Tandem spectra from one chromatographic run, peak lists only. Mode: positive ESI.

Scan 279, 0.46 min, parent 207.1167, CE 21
{48.984, 194}
{121.085, 217}
{125.107, 428}
{203.085, 1000}
{207.117, 374}

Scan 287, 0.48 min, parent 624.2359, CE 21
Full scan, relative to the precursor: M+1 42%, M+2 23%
{71.889, 212}
{123.831, 185}
{203.085, 1000}
{369.346, 201}
{387.880, 191}
{402.896, 197}
{409.825, 202}

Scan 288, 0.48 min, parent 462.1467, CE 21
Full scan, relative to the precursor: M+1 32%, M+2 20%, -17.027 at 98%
{51.170, 145}
{53.619, 131}
{56.420, 146}
{61.720, 133}
{68.213, 140}
{90.887, 162}
{136.494, 161}
{143.603, 145}
{152.541, 144}
{187.668, 136}
{189.782, 134}
{203.086, 1000}

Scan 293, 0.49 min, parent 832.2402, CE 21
{100.058, 53}
{116.151, 42}
{146.969, 50}
{148.186, 49}
{149.045, 74}
{155.067, 45}
{221.085, 151}
{281.049, 64}
{285.011, 55}
{299.061, 241}
{341.017, 102}
{355.070, 570}
{359.028, 60}
{415.037, 65}
{499.449, 58}
{615.330, 50}
{719.897, 53}
{723.065, 60}
{832.239, 1000}

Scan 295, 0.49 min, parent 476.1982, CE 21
{62.015, 813}
{167.938, 1000}
{187.021, 849}
{191.818, 904}
{470.244, 793}

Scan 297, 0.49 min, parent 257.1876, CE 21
{195.013, 159}
{257.188, 1000}

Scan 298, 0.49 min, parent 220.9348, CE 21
{90.977, 1000}
{160.115, 223}
{215.069, 223}
{220.934, 300}

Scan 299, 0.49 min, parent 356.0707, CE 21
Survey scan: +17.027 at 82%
{73.047, 147}
{75.909, 99}
{90.977, 117}
{110.877, 108}
{158.964, 195}
{203.085, 617}
{209.225, 118}
{286.010, 206}
{356.071, 1000}

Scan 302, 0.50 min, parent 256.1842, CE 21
{57.035, 18}
{63.058, 18}
{75.103, 17}
{194.009, 125}
{208.893, 17}
{256.184, 1000}

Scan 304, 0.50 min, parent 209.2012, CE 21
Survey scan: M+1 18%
{191.179, 21}
{209.201, 1000}

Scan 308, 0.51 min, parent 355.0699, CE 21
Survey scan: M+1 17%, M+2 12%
{73.047, 207}
{95.873, 156}
{203.086, 1000}
{218.164, 161}

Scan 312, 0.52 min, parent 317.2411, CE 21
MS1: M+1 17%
{53.053, 356}
{67.085, 322}
{102.128, 1000}
{189.002, 325}
{247.859, 341}

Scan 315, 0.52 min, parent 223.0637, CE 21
{149.023, 225}
{202.077, 917}
{223.064, 1000}

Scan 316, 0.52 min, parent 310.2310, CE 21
{78.066, 144}
{125.107, 178}
{202.078, 1000}
{207.186, 345}
{310.230, 809}

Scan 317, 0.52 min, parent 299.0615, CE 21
{78.961, 219}
{90.092, 208}
{129.851, 229}
{202.077, 1000}
{203.086, 324}
{288.326, 226}

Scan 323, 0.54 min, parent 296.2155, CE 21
{90.977, 209}
{125.107, 315}
{195.984, 77}
{202.078, 358}
{207.186, 458}
{296.215, 1000}

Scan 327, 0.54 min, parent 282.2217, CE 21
{79.020, 178}
{90.083, 169}
{90.977, 201}
{129.980, 162}
{202.078, 1000}
{203.084, 262}
{282.222, 983}

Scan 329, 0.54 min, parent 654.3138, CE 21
{77.884, 141}
{140.858, 152}
{196.167, 152}
{201.877, 159}
{202.078, 1000}
{203.084, 219}
{368.711, 166}
{451.427, 156}
{461.872, 154}
{495.550, 158}
{546.771, 155}

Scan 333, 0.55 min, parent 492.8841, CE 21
{102.128, 1000}
{103.131, 89}
{142.969, 83}
{153.134, 78}
{158.964, 192}
{202.078, 369}
{246.935, 100}
{380.796, 97}
{473.259, 84}
{492.885, 108}

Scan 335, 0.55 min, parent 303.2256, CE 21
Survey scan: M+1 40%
{89.037, 249}
{102.128, 421}
{142.880, 186}
{157.987, 201}
{202.078, 1000}
{218.097, 176}

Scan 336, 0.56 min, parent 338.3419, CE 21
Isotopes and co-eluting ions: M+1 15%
{50.070, 82}
{53.960, 84}
{106.119, 76}
{202.078, 555}
{203.083, 133}
{269.234, 84}
{338.342, 1000}

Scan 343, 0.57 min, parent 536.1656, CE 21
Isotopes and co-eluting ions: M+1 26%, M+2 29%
{71.068, 419}
{107.881, 415}
{153.139, 415}
{176.079, 357}
{223.037, 471}
{271.995, 397}
{281.051, 413}
{299.062, 958}
{340.875, 420}
{407.802, 459}
{415.036, 602}
{449.247, 418}
{474.337, 379}
{536.165, 1000}

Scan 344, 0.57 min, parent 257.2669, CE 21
{84.045, 76}
{99.881, 85}
{237.750, 106}
{257.267, 1000}

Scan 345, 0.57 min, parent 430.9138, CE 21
{98.984, 118}
{124.862, 110}
{158.964, 312}
{203.085, 1000}
{208.954, 144}
{285.046, 118}
{331.125, 104}

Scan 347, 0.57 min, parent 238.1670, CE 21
{73.061, 58}
{131.086, 237}
{132.089, 165}
{238.167, 1000}

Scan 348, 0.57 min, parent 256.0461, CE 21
{54.995, 94}
{176.054, 100}
{194.009, 554}
{256.046, 1000}

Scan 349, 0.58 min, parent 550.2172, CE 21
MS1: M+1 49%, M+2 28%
{85.005, 749}
{172.860, 734}
{218.956, 751}
{240.106, 728}
{262.888, 882}
{287.198, 851}
{448.695, 1000}
{508.957, 881}

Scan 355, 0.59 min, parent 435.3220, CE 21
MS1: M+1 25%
{99.992, 133}
{169.062, 112}
{174.958, 151}
{203.085, 1000}

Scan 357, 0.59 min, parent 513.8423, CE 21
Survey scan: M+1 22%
{55.945, 789}
{94.991, 850}
{96.972, 821}
{147.154, 926}
{249.312, 962}
{279.954, 881}
{321.004, 1000}

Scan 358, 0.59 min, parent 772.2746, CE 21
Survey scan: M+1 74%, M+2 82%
{81.053, 707}
{210.851, 824}
{275.030, 967}
{348.384, 783}
{358.768, 725}
{424.087, 1000}
{424.213, 874}
{625.129, 987}
{744.051, 808}

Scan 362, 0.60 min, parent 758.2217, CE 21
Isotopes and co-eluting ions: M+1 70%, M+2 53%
{83.113, 20}
{95.931, 18}
{108.940, 20}
{149.045, 67}
{167.056, 39}
{180.855, 22}
{184.162, 20}
{221.085, 86}
{225.043, 36}
{239.095, 59}
{281.051, 145}
{299.062, 239}
{341.017, 90}
{344.976, 37}
{355.070, 116}
{359.028, 116}
{415.036, 127}
{429.089, 109}
{503.105, 95}
{528.640, 20}
{758.222, 1000}

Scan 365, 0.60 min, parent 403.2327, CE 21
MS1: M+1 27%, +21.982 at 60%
{54.499, 980}
{56.643, 844}
{59.206, 818}
{66.056, 913}
{76.414, 912}
{87.521, 836}
{97.770, 786}
{127.520, 782}
{193.542, 864}
{208.010, 955}
{287.674, 1000}

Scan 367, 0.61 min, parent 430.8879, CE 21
{82.051, 178}
{84.112, 138}
{98.984, 352}
{121.079, 140}
{158.964, 551}
{203.086, 1000}
{238.156, 181}
{430.886, 160}

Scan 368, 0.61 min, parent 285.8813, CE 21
{54.916, 954}
{57.421, 914}
{69.501, 820}
{72.632, 900}
{106.451, 990}
{125.397, 1000}
{130.913, 882}
{131.510, 922}
{135.398, 826}

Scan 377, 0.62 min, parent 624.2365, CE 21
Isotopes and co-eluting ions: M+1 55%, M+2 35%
{78.006, 150}
{203.085, 1000}
{206.800, 160}
{221.085, 374}
{225.043, 213}
{236.016, 173}
{239.095, 363}
{295.104, 227}
{299.060, 175}
{372.417, 160}
{624.234, 618}

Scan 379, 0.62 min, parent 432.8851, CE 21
{119.072, 918}
{168.097, 978}
{169.114, 873}
{177.169, 918}
{205.243, 1000}
{224.879, 929}
{265.829, 787}
{336.287, 917}

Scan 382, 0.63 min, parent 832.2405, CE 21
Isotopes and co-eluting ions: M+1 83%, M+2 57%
{112.029, 48}
{113.869, 42}
{149.045, 69}
{149.146, 50}
{221.084, 103}
{225.043, 91}
{239.095, 67}
{281.051, 78}
{299.062, 163}
{355.070, 591}
{415.037, 78}
{429.088, 104}
{503.107, 48}
{530.377, 56}
{702.390, 48}
{832.239, 1000}

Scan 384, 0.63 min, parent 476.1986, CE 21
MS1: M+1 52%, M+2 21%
{158.963, 202}
{164.112, 194}
{182.964, 172}
{203.086, 1000}
{257.769, 223}
{365.344, 189}
{414.913, 201}

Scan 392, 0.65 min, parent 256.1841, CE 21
{105.995, 17}
{116.013, 16}
{194.009, 114}
{256.184, 1000}

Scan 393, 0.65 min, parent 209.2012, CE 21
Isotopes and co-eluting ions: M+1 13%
{149.024, 33}
{152.822, 20}
{209.201, 1000}

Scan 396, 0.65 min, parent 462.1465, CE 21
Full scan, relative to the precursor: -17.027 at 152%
{51.451, 805}
{61.323, 904}
{75.472, 1000}
{76.662, 820}
{79.389, 876}
{140.447, 836}
{195.707, 927}
{226.676, 938}
{237.951, 792}
{393.268, 820}
{398.472, 888}

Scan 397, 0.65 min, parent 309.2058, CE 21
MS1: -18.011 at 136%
{64.069, 418}
{65.065, 462}
{194.235, 430}
{211.134, 409}
{303.115, 388}
{309.205, 1000}

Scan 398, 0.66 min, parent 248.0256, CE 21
{56.125, 154}
{58.704, 140}
{77.484, 127}
{87.963, 128}
{91.427, 120}
{102.701, 144}
{103.535, 138}
{184.741, 162}
{248.025, 1000}

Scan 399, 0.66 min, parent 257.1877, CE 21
{51.913, 96}
{60.994, 93}
{71.991, 93}
{134.982, 100}
{211.151, 100}
{257.188, 1000}

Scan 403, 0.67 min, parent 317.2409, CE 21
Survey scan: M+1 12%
{52.918, 306}
{53.042, 325}
{65.063, 259}
{85.109, 352}
{102.128, 1000}
{124.124, 289}
{140.924, 300}
{150.971, 320}
{287.312, 296}
{294.021, 304}

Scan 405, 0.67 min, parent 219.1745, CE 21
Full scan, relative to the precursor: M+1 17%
{68.938, 47}
{219.174, 1000}

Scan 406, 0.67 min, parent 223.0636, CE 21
{54.956, 126}
{76.889, 128}
{115.066, 131}
{149.024, 344}
{203.085, 881}
{205.806, 130}
{223.064, 1000}

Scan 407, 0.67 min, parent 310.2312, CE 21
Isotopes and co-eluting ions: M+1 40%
{50.909, 183}
{56.997, 201}
{64.097, 185}
{117.012, 167}
{125.107, 254}
{146.936, 209}
{207.186, 490}
{310.230, 1000}

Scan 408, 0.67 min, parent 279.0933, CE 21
{80.948, 185}
{106.942, 92}
{149.023, 828}
{167.034, 336}
{279.093, 1000}

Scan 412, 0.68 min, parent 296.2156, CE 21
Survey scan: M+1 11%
{90.977, 142}
{125.107, 217}
{130.073, 66}
{207.186, 409}
{230.233, 60}
{296.215, 1000}

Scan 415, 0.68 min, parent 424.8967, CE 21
{91.055, 231}
{103.040, 273}
{109.068, 245}
{158.964, 1000}
{404.278, 236}
{424.898, 337}

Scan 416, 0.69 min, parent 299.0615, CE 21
{51.975, 1000}
{143.994, 980}

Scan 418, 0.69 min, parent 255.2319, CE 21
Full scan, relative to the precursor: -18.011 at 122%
{59.958, 175}
{77.050, 173}
{81.889, 153}
{164.063, 164}
{194.010, 775}
{203.085, 1000}
{255.233, 271}

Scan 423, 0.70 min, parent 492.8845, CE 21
{96.027, 73}
{97.860, 69}
{102.128, 1000}
{158.964, 243}
{203.085, 412}
{248.010, 80}
{270.203, 82}
{328.732, 96}
{388.308, 74}
{396.165, 68}
{460.066, 64}
{492.883, 159}

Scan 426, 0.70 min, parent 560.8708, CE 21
{61.051, 867}
{61.730, 795}
{69.839, 855}
{74.245, 772}
{75.777, 773}
{77.275, 783}
{86.318, 823}
{95.523, 802}
{101.667, 848}
{108.184, 717}
{114.731, 1000}
{151.576, 826}
{234.479, 775}
{340.886, 758}

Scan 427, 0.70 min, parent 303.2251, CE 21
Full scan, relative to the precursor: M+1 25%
{102.128, 1000}
{140.917, 290}
{168.193, 283}
{202.066, 533}

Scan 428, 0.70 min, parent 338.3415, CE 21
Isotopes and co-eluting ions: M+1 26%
{122.012, 86}
{188.842, 92}
{256.263, 99}
{338.342, 1000}

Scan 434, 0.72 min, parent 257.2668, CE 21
{87.988, 70}
{136.106, 76}
{158.927, 67}
{197.050, 88}
{203.086, 503}
{257.267, 1000}

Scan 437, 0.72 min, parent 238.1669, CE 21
{54.985, 51}
{85.090, 53}
{131.086, 146}
{132.089, 155}
{156.851, 57}
{182.081, 62}
{189.109, 47}
{238.167, 1000}

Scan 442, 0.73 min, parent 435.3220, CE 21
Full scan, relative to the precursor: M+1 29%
{109.063, 1000}
{122.866, 1000}
{192.775, 954}
{233.078, 980}

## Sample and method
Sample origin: Homo sapiens; human cytomegalovirus
Instrument: Thermo Orbitrap Exploris 240
Preparation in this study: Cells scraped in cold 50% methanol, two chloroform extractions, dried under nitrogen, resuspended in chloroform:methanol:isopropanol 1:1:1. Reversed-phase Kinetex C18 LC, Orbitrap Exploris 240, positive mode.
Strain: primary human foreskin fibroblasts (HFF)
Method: positive mode, reversed phase C18
Material: cultured primary fibroblast cells
Treatment: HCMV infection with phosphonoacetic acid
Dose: 100 ug/mL
Time: 72 hours post infection
Title: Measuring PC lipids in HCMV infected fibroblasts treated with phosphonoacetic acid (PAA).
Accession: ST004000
